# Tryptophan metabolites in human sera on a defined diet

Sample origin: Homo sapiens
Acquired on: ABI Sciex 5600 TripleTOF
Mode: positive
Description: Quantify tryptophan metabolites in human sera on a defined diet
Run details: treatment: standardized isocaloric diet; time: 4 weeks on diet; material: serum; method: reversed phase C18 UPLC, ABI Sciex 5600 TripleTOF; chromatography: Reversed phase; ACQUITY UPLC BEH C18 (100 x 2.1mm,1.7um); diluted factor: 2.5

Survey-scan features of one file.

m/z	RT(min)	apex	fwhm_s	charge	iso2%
311.295	15.83	2.8e3	9	-	-
467.359	15.83	2.5e3	11	1	-
471.192	15.83	2.5e3	11	1	-
237.249	15.83	1.4e3	7	-	-
56.053	15.87	1.6e3	94	-	-
466.389	15.91	1.2e4	9	-	-
366.307	15.95	1.5e3	9	-	-
285.313	15.95	1.4e3	16	1	-
280.296	15.99	1.2e5	14	1	3
263.268	16.02	1.6e4	25	1	-
435.328	16.02	1.4e3	14	-	-
302.282	16.06	5.9e3	18	1	5
245.255	16.06	4.4e3	25	1	-
60.048	16.10	2.1e3	30	-	-
355.329	16.10	1.6e3	14	2	-
341.347	16.10	1.3e3	16	1	-
54.012	16.18	1.2e4	64	-	-
122.107	16.18	1.5e3	23	-	-
310.348	16.22	2.5e4	23	1	3
268.295	16.22	4.9e3	11	-	-
255.226	16.22	2.7e3	11	2	-
380.325	16.25	1.5e4	9	1	-
336.320	16.25	1.1e4	37	-	-
228.222	16.25	4.9e3	9	-	-
226.206	16.25	3.9e3	9	-	-
250.207	16.25	2.6e3	9	1	-
334.313	16.25	1.4e3	9	-	-
303.268	16.37	7.6e3	7	1	-
299.294	16.37	1.4e3	9	1	-
239.264	16.37	1.3e3	9	-	-
283.297	16.41	3.0e3	16	1	-
265.283	16.41	2.2e3	16	1	-
355.328	16.45	1.1e4	9	1	6
336.822	16.45	5.5e3	34	1	-
377.313	16.45	4.9e3	9	-	-
499.391	16.45	4.6e3	9	-	-
435.450	16.45	2.0e3	9	1	-
475.447	16.45	1.4e3	11	1	-
380.325	16.48	3.0e4	9	1	4
200.186	16.48	9.8e3	9	-	-
198.171	16.48	5.9e3	9	-	-
222.171	16.48	5.0e3	9	-	-
193.165	16.48	4.1e3	7	-	-
183.157	16.48	3.8e3	9	-	-
334.313	16.48	3.5e3	9	1	-
378.310	16.48	2.7e3	9	-	-
163.129	16.48	2.5e3	9	-	-
238.169	16.48	2.5e3	9	1	-
403.404	16.48	2.3e3	9	1	-
181.141	16.48	2.3e3	9	-	-
340.326	16.48	1.7e3	9	-	-
135.130	16.48	1.6e3	9	-	-
435.327	16.52	3.0e3	16	1	-
228.222	16.60	4.4e3	9	-	-
221.200	16.60	3.1e3	9	-	-
487.423	16.60	2.7e3	16	1	30
250.207	16.60	2.7e3	9	1	-
244.219	16.60	2.4e3	9	-	-
184.093	16.60	2.3e3	32	1	-
443.390	16.60	2.2e3	18	1	10
226.206	16.60	1.6e3	9	-	-
266.204	16.60	1.5e3	9	-	-
399.358	16.60	1.4e3	18	1	-
349.318	16.60	1.3e3	7	1	-
279.265	16.64	6.1e4	7	1	-
261.252	16.64	3.9e3	9	-	-
437.343	16.68	6.2e3	7	-	-
328.303	16.68	3.7e3	14	2	-
415.356	16.68	3.1e3	7	-	-
469.449	16.68	2.2e3	11	1	-
474.528	16.68	1.6e3	18	1	11
357.294	16.68	1.5e3	25	2	-
499.392	16.68	1.4e3	9	-	-
338.383	16.71	3.4e4	21	1	3
329.311	16.71	2.5e4	21	2	-
365.365	16.71	1.6e3	9	-	-
256.292	16.87	3.6e5	9	1	3
380.325	16.87	1.4e4	12	1	5
193.164	16.87	4.8e3	12	-	-
255.487	16.87	4.7e3	9	-	-
334.313	16.87	3.5e3	12	-	-
278.278	16.87	2.1e3	9	-	-
200.186	16.91	5.0e3	9	-	-
222.171	16.91	3.8e3	12	1	-
216.183	16.91	2.6e3	9	1	-
183.157	16.91	2.5e3	9	-	-
198.171	16.91	1.8e3	7	-	-
238.168	16.91	1.7e3	9	-	-
199.154	16.91	1.5e3	12	-	-
343.326	16.94	2.5e3	9	-	-
229.242	16.94	2.4e3	7	-	-
281.280	16.94	1.8e3	16	-	-
393.344	16.98	2.0e3	34	1	-
413.318	17.10	6.4e4	28	1	4
391.333	17.10	3.0e4	23	1	-
54.012	17.10	1.2e4	28	-	-
149.038	17.10	4.5e3	23	1	-
60.048	17.10	2.1e3	28	-	-
122.107	17.10	1.7e3	28	-	-
352.261	17.14	1.6e3	14	-	-
113.142	17.14	1.4e3	23	1	-
279.192	17.17	4.1e3	23	1	4
261.179	17.17	3.2e3	23	1	4
436.398	17.17	2.3e3	21	1	-
309.316	17.17	1.4e3	11	1	-
429.295	17.17	1.3e3	23	1	14
299.175	17.29	1.4e3	14	1	13
282.313	17.48	4.4e5	14	-	-
283.316	17.48	1.6e5	11	1	2
265.284	17.48	2.3e4	11	1	2
329.288	17.48	1.2e4	9	1	-
283.017	17.48	9.4e3	14	-	-
247.271	17.48	9.3e3	11	1	-
281.423	17.48	8.7e3	14	-	-
304.298	17.48	8.5e3	14	1	-
283.798	17.48	2.7e3	16	-	-
237.248	17.56	1.1e4	14	1	-
269.258	17.56	5.6e3	9	1	-
219.235	17.56	3.6e3	14	-	-
255.262	17.60	1.3e4	14	1	-
54.012	17.63	9.7e3	14	-	-
313.312	17.75	8.9e3	9	1	-
331.325	17.75	4.8e3	11	-	-
282.312	17.79	2.0e5	18	-	-
284.319	17.83	7.7e3	18	1	-
304.298	17.83	4.3e3	16	-	-
281.423	17.83	2.5e3	18	-	-
265.284	17.90	8.1e3	18	1	3
247.271	17.90	2.5e3	16	1	-
283.315	17.94	8.1e4	18	-	-
305.284	18.02	5.2e4	9	1	3
287.271	18.02	5.8e3	16	1	-
358.689	18.02	3.0e3	9	2	-
349.255	18.02	1.3e3	9	-	-
60.048	18.06	1.9e3	99	-	-
177.146	18.13	2.7e3	11	-	-
122.107	18.17	1.8e3	71	1	-
308.331	18.25	1.9e3	9	-	-
414.323	18.36	3.5e3	21	1	-
319.302	18.36	3.3e3	14	1	-
270.311	18.40	6.6e3	9	1	-
385.394	18.40	2.6e3	9	1	-
281.281	18.44	5.7e4	11	1	4
357.344	18.44	1.4e4	11	1	5
339.331	18.44	6.2e3	11	1	7
379.329	18.44	4.2e3	9	1	-
265.281	18.44	3.6e3	14	1	-
337.208	18.44	3.2e3	14	1	45
211.192	18.44	2.8e3	11	1	-
225.210	18.44	2.7e3	11	1	-
197.175	18.44	2.4e3	11	1	-
179.162	18.44	2.0e3	11	-	-
207.197	18.44	1.8e3	11	1	-
183.157	18.44	1.8e3	11	1	-
125.144	18.44	1.7e3	11	1	-
111.126	18.44	1.5e3	11	-	-
139.161	18.44	1.5e3	11	-	-
199.191	18.44	1.5e3	14	-	-
171.156	18.44	1.5e3	11	-	-
263.267	18.48	6.2e4	11	1	-
245.255	18.48	1.3e4	11	1	-
193.179	18.48	2.2e3	11	1	-
185.173	18.48	2.1e3	11	1	-
303.264	18.48	1.8e3	14	-	-
56.053	18.48	1.8e3	55	-	-
325.251	18.48	1.7e3	16	1	-
97.109	18.48	1.4e3	11	-	-
165.144	18.48	1.4e3	11	-	-
413.318	18.52	1.2e4	21	-	-
369.398	18.52	4.8e3	57	1	-
331.303	18.59	1.7e4	11	1	4
282.312	18.59	3.2e3	7	1	-
308.332	18.71	1.4e3	16	1	-
342.321	19.01	1.3e4	16	1	-
342.822	19.01	1.2e4	11	2	-
370.304	19.05	2.2e3	18	2	-
184.093	19.05	1.4e3	25	1	-
408.360	19.09	2.6e3	11	1	5
228.222	19.09	1.4e3	14	1	-
